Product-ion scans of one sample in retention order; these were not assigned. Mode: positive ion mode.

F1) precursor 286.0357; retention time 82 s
#m/e	Relative
54.996	275
57.009	795
125.040	271
130.883	202
142.124	332
144.948	746
153.025	219
159.180	215
160.838	299
163.003	973
216.852	199
219.038	999
241.231	243
244.877	475
262.907	239
268.149	250
269.046	246
269.931	326

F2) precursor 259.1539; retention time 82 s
#m/e	Relative
54.938	611
70.904	379
101.037	392
105.003	277
109.142	309
111.012	727
128.925	822
149.169	342
156.894	379
158.982	999
160.934	435
174.972	287
183.072	325
185.052	474
197.114	334
199.196	293
215.052	779
241.173	255

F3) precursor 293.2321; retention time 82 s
#m/e	Relative
57.070	43
58.969	131
95.075	82
101.055	999
121.017	46
123.041	79
133.152	74
148.854	92
152.869	43
163.096	79
219.216	48
229.269	45
235.117	41
237.030	48
246.899	42
257.205	48
274.892	54
275.239	80

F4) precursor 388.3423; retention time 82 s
#m/e	Relative
56.932	134
71.072	196
72.985	59
101.064	255
110.966	634
129.029	999
147.029	683
225.938	67
226.962	74
228.064	62
241.076	56
242.012	42
259.011	52
284.846	48
354.922	79

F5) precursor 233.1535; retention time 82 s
#m/e	Relative
54.911	301
56.962	999
68.916	527
91.057	274
92.951	362
95.125	324
101.027	260
109.059	633
121.047	300
131.158	384
149.038	401
172.939	371
175.038	282
176.922	272
187.142	339
190.996	430
205.151	667
215.015	695

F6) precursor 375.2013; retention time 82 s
#m/e	Relative
73.076	191
85.082	184
91.002	208
93.027	165
99.039	999
122.996	140
136.120	144
214.909	115
216.140	210
239.022	310
245.251	164
286.932	287
288.958	159
303.137	178
311.351	126
339.296	115
339.993	163
357.090	222

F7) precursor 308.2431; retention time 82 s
#m/e	Relative
44.969	131
56.979	478
58.998	491
71.035	119
72.938	184
89.108	202
101.040	999
120.875	263
121.960	171
129.019	218
148.942	144
166.962	160
212.893	164
214.257	120
245.025	118
247.199	130
249.100	413
290.966	127

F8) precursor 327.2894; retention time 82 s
#m/e	Relative
56.995	65
95.008	102
98.990	999
105.128	41
153.033	237
171.028	48
174.840	73
227.954	71
229.018	41
233.043	307
251.097	148
281.219	40
309.158	59

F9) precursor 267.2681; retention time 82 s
#m/e	Relative
56.973	999
69.052	287
70.975	340
81.013	281
84.966	686
95.044	618
97.058	244
99.002	619
108.998	324
110.965	350
123.064	674
137.090	265
149.127	250
161.053	239
163.011	245
189.155	316
221.219	269
249.044	819

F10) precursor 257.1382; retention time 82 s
#m/e	Relative
54.991	252
56.998	958
71.038	410
83.073	250
89.062	436
95.094	310
97.103	211
98.990	187
107.987	999
109.000	274
121.966	457
123.058	368
135.955	626
141.164	185
142.111	547
159.059	304
201.130	239
213.031	250

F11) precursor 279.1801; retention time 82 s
#m/e	Relative
56.972	174
58.062	57
58.970	44
87.102	55
101.023	59
148.944	999
149.958	789
206.981	133

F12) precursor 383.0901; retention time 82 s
#m/e	Relative
57.039	97
64.975	106
70.041	160
90.938	86
115.018	202
163.971	123
181.850	102
197.000	331
209.784	164
212.973	115
240.945	999
259.023	262
269.948	89
322.274	155
327.929	104
340.289	94
363.854	137
373.141	114

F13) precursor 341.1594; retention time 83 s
#m/e	Relative
54.893	117
56.964	48
73.083	605
81.002	41
91.005	637
99.005	999
323.040	56
325.017	256

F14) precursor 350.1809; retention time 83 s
#m/e	Relative
56.940	497
71.035	418
98.974	765
113.021	391
115.028	478
133.169	438
143.075	744
147.114	880
147.900	618
163.988	379
171.112	999
188.856	480
209.185	610
210.070	396
228.913	583
229.859	427
269.281	420
310.052	380

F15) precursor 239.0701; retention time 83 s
#m/e	Relative
44.940	557
54.955	106
56.971	288
59.036	176
73.063	275
85.100	136
89.054	363
90.958	666
95.055	190
104.970	448
107.101	126
109.086	152
121.060	178
123.074	406
133.026	236
161.054	134
193.082	111
221.143	999

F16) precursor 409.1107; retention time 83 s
#m/e	Relative
64.979	58
166.896	43
228.968	999
230.946	55
247.110	47
270.983	879
348.870	70

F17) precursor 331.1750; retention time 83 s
#m/e	Relative
73.014	44
90.996	83
95.111	45
98.976	999
108.044	338
109.088	46
149.023	75
177.141	74
194.979	51
223.164	59
229.009	266
231.103	62
244.992	43
270.977	372
302.731	43
313.069	55
331.176	263

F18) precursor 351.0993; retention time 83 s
#m/e	Relative
56.977	92
59.062	81
100.042	55
101.105	999
125.157	72
132.991	119
188.942	82
202.844	94
209.029	53
221.172	62
222.911	71
228.015	455
231.023	132
249.054	72
315.140	107
333.057	143
334.779	54
342.341	56

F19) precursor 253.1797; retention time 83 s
#m/e	Relative
56.954	950
72.896	309
92.955	699
95.010	716
121.042	330
138.038	425
141.110	501
141.879	392
142.185	329
145.074	590
159.153	282
161.081	898
189.931	524
195.033	788
197.134	645
198.017	702
208.911	288
236.069	999

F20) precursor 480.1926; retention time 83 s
#m/e	Relative
148.993	258
166.994	206
168.958	225
222.982	668
226.776	412
228.946	231
238.158	265
238.910	374
240.080	262
241.001	999
243.071	352
297.211	586
299.032	725
300.924	342
302.889	504
354.945	284
391.960	219
462.295	236

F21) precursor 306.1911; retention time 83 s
#m/e	Relative
54.897	89
58.914	121
70.933	93
83.017	90
90.872	156
98.999	185
100.010	105
101.012	66
107.060	92
109.108	88
120.991	999
123.089	125
136.986	79
148.921	116
160.986	90
163.006	121
213.094	472
289.130	253

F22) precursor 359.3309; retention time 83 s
#m/e	Relative
54.993	93
99.059	999
100.050	338
226.218	46
270.197	152

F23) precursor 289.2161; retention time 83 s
#m/e	Relative
56.986	368
70.998	79
91.004	127
95.092	132
99.089	999
109.075	90
110.932	121
119.083	127
121.062	104
123.158	89
133.086	97
135.127	134
148.098	113
148.928	77
162.939	153
206.976	77
228.786	78
271.100	251

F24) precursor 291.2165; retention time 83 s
#m/e	Relative
56.916	91
58.950	116
81.033	105
85.055	96
94.962	44
101.067	999
109.083	68
119.119	48
123.054	84
133.087	58
134.997	43
145.069	70
148.951	171
174.910	52
205.017	54
219.069	106
235.052	49
275.225	76

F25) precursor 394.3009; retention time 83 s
#m/e	Relative
85.007	568
86.082	598
89.008	446
124.046	456
133.012	468
142.908	764
148.920	490
150.878	840
151.993	512
196.897	999
199.065	426
220.187	645
233.831	565
277.266	480
294.955	518
340.108	724
344.221	581
376.091	777

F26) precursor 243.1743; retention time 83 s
#m/e	Relative
54.906	999
57.026	602
69.065	197
81.065	449
95.021	181
102.109	188
109.104	219
112.999	677
123.021	338
135.095	178
140.840	186
141.176	224
151.117	194
171.095	315
183.139	280
201.891	178
215.139	225
220.037	220

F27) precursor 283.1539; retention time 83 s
#m/e	Relative
54.913	106
88.082	366
142.038	999

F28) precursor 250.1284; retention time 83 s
#m/e	Relative
56.959	471
58.953	587
71.007	225
78.984	600
81.029	761
91.009	498
99.085	241
100.960	999
105.063	403
110.136	246
118.077	348
118.923	238
161.864	240
193.130	327
194.147	837
204.022	463
226.922	330
232.088	489

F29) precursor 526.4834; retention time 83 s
#m/e	Relative
100.019	999
102.082	134
146.157	122
181.889	145
241.085	149
255.049	131
277.252	117
310.172	133
370.807	149
382.257	201
430.709	209
438.757	141
462.984	274
468.198	158
473.392	227
476.251	196
490.335	182
502.964	118

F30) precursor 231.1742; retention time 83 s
#m/e	Relative
69.093	773
83.026	361
92.992	427
95.091	406
101.012	339
105.101	341
109.047	469
118.957	362
120.994	348
133.152	487
141.091	445
143.141	362
157.115	623
161.068	517
186.856	552
189.206	426
196.112	380
212.946	999

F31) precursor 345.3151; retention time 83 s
#m/e	Relative
56.993	137
80.925	90
85.056	71
95.059	70
96.990	96
107.098	113
149.042	69
162.994	142
192.208	55
198.156	82
203.855	153
204.230	101
222.002	999
245.143	96
273.069	76
285.114	104
327.138	123
341.282	66

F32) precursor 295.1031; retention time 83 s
#m/e	Relative
57.024	468
70.042	147
72.959	268
80.890	191
111.151	197
113.078	251
195.038	186
216.960	146
226.002	579
227.011	518
227.964	999
229.049	357
239.755	297
252.184	266
279.777	237
281.807	191
283.803	287
284.279	314

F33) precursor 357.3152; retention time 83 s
#m/e	Relative
54.944	111
56.992	105
72.974	622
74.980	103
91.042	645
93.062	300
97.112	117
98.908	208
114.956	203
128.991	133
161.166	141
175.205	167
213.226	122
269.110	119
271.111	109
285.089	125
286.959	999
339.111	101

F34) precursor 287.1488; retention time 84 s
#m/e	Relative
54.949	236
68.969	374
80.929	176
83.014	99
85.104	121
99.052	999
111.141	592
116.946	125
124.911	156
141.920	85
160.995	104
161.836	333
162.934	92
213.066	84
214.960	104
225.059	108
268.881	88
269.326	115

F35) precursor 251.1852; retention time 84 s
#m/e	Relative
56.928	358
59.033	920
59.998	406
98.869	153
101.036	299
121.990	149
135.953	134
149.041	194
150.085	301
150.951	129
154.022	142
192.932	143
193.232	166
196.069	590
206.141	153
224.011	139
229.093	244
235.140	999

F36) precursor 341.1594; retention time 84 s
#m/e	Relative
54.920	219
57.012	181
71.078	124
72.958	665
74.009	319
85.096	113
91.082	767
91.979	181
99.069	999
100.014	404
101.022	113
185.171	104
247.277	88
271.204	90
323.969	77
325.850	205
326.176	134
326.729	83

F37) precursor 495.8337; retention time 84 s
#m/e	Relative
80.954	174
198.971	137
208.859	139
269.003	179
293.265	303
302.259	130
312.808	160
342.862	138
355.053	214
360.836	256
362.859	171
396.860	218
413.186	281
420.865	137
422.463	185
425.117	205
447.249	151
478.887	999

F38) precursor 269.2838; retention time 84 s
#m/e	Relative
54.951	329
56.959	74
69.021	53
80.971	55
99.059	999

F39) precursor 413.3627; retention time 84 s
#m/e	Relative
56.959	470
58.975	290
71.004	541
99.116	333
100.060	564
101.074	714
110.995	563
125.001	306
129.030	999
163.174	281
170.996	459
188.884	342
203.151	375
213.089	312
301.167	907
306.219	442
371.122	333
395.260	326

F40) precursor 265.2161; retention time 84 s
#m/e	Relative
57.010	858
68.970	546
80.974	687
95.043	788
98.999	425
107.001	682
109.123	521
121.093	658
123.124	964
145.057	385
148.975	784
159.027	424
176.938	389
179.031	488
191.200	400
201.122	449
219.121	379
246.986	999

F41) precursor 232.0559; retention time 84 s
#m/e	Relative
68.979	264
69.974	218
95.016	426
99.009	693
100.057	305
101.112	288
104.951	274
111.094	370
118.941	187
123.065	176
129.089	474
137.118	425
147.901	264
176.075	294
193.974	258
202.935	223
203.933	999
213.908	240

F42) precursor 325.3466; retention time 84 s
#m/e	Relative
56.975	999
58.986	327
68.947	467
83.056	622
86.078	403
91.032	396
97.058	304
109.021	383
111.118	522
140.997	247
153.144	245
176.883	215
199.110	224
233.110	588
253.240	227
260.963	311
270.967	240
307.089	374

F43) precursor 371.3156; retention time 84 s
#m/e	Relative
73.093	254
91.094	999
92.869	123
100.993	181
128.971	437
147.042	539
148.018	266
148.884	166
151.091	128
169.027	91
187.134	151
284.939	323
286.998	577
300.934	153
303.327	99
305.209	189
355.020	298
357.137	372

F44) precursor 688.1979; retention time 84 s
#m/e	Relative
149.023	264
223.193	175
244.877	185
302.903	232
344.916	193
355.028	312
356.941	532
359.113	289
360.842	999
363.290	257
431.093	490
431.951	194
433.187	454
435.957	197
512.525	188
581.717	326
595.193	178
644.086	189

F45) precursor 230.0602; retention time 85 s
#m/e	Relative
54.909	113
57.044	142
68.972	312
70.011	114
83.038	166
100.088	999
101.141	380
107.892	165
109.020	186
115.132	209
137.124	166
148.033	140
149.197	143
177.217	159
184.013	118
201.849	167
202.187	149
212.079	151

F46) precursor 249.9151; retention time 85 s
#m/e	Relative
54.990	319
56.988	169
58.071	185
58.926	173
81.046	999
82.014	154
83.977	204
87.021	226
90.983	273
99.111	239
101.031	479
105.088	249
161.066	248
190.006	162
194.156	356
203.971	188
227.054	169
231.998	693

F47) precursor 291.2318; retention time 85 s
#m/e	Relative
56.955	999
69.012	157
85.110	160
89.004	158
101.017	149
105.020	170
109.122	297
121.030	770
123.092	272
149.125	133
165.133	161
178.972	314
197.179	239
199.124	169
203.101	133
221.217	136
248.990	156
273.102	276

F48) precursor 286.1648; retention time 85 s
#m/e	Relative
56.985	490
83.074	360
85.062	192
99.045	175
125.148	179
142.143	186
143.006	340
144.053	215
144.960	763
161.093	458
162.861	999
216.976	198
218.870	796
240.848	182
257.968	180
262.878	259
268.273	271
270.202	178

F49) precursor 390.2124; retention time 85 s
#m/e	Relative
86.061	193
87.052	175
94.970	171
109.096	167
123.147	278
147.050	291
180.183	151
226.954	172
242.082	144
249.066	504
284.911	202
299.155	163
299.975	292
318.173	136
331.885	173
345.268	188
355.133	999
373.315	217

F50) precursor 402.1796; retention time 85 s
#m/e	Relative
98.974	999
100.073	391
149.053	266
150.058	122
166.914	132
171.097	220
185.016	105
221.169	273
222.149	545
224.998	576
226.001	826
239.076	413
240.084	494
295.197	210
296.030	619
299.131	186
299.985	130
314.042	329

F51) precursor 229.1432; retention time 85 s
#m/e	Relative
54.959	144
56.988	62
69.050	262
70.929	42
73.105	50
83.022	53
85.054	44
88.029	134
97.019	45
100.123	999
105.037	45
107.986	410
109.028	70
114.073	179
114.999	107
145.143	42
151.087	82
183.077	49

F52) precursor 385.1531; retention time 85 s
#m/e	Relative
72.942	168
91.087	310
149.133	227
151.038	165
166.999	189
220.953	269
223.111	436
224.889	563
226.027	256
227.063	999
239.120	348
240.982	555
246.145	126
283.069	119
297.105	146
298.039	152
299.138	202
301.017	366

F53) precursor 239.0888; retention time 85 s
#m/e	Relative
44.923	719
54.940	147
56.924	239
58.957	182
69.031	146
73.049	466
81.116	162
89.014	428
91.029	771
94.937	166
104.989	429
109.088	228
119.077	118
121.073	119
123.070	469
133.083	199
162.950	231
221.104	999

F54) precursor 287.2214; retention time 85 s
#m/e	Relative
55.006	351
57.040	370
62.958	237
69.042	813
70.995	193
80.973	219
83.050	187
85.046	267
98.940	912
111.106	999
124.965	254
161.079	324
161.972	404
162.999	267
173.011	230
225.046	270
259.017	184
268.987	185

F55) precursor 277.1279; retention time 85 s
#m/e	Relative
54.973	67
56.955	238
107.121	71
123.029	94
132.980	111
147.045	151
149.017	75
156.945	369
159.052	246
161.020	101
165.000	83
171.221	82
179.041	140
182.982	75
193.078	76
203.036	96
221.024	154
235.216	999

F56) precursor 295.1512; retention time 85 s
#m/e	Relative
56.954	57
73.086	225
91.071	227
225.025	999
227.015	162

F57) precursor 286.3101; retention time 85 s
#m/e	Relative
56.991	999
69.047	249
80.999	234
83.047	252
85.081	300
100.098	321
121.041	220
125.041	246
139.124	345
144.911	464
152.877	381
161.030	324
163.026	879
216.953	287
218.977	971
226.147	359
233.056	411
244.908	370

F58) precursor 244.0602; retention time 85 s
#m/e	Relative
72.969	254
83.079	999
84.915	92
112.018	49
159.937	208
188.007	64
215.963	85
226.148	81

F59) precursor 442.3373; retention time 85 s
#m/e	Relative
56.978	51
58.971	338
85.994	59
87.076	46
99.024	999
100.103	383
117.015	95
146.866	45
169.221	56
203.115	87
210.990	48
227.131	50
233.046	44
238.880	57
265.121	45
325.903	61
352.167	93
353.255	285

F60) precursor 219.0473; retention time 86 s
#m/e	Relative
72.988	912
90.991	999
95.090	165
105.048	52
137.015	40
142.897	60
161.085	65
175.102	40
179.093	58

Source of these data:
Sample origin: Homo sapiens
MS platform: Orbitrap Eclipse
Preparation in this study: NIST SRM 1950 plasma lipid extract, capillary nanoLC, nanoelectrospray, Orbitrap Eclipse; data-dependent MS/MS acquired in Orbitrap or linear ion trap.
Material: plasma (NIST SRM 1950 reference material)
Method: MS/MS in quadrupole linear ion trap
Project: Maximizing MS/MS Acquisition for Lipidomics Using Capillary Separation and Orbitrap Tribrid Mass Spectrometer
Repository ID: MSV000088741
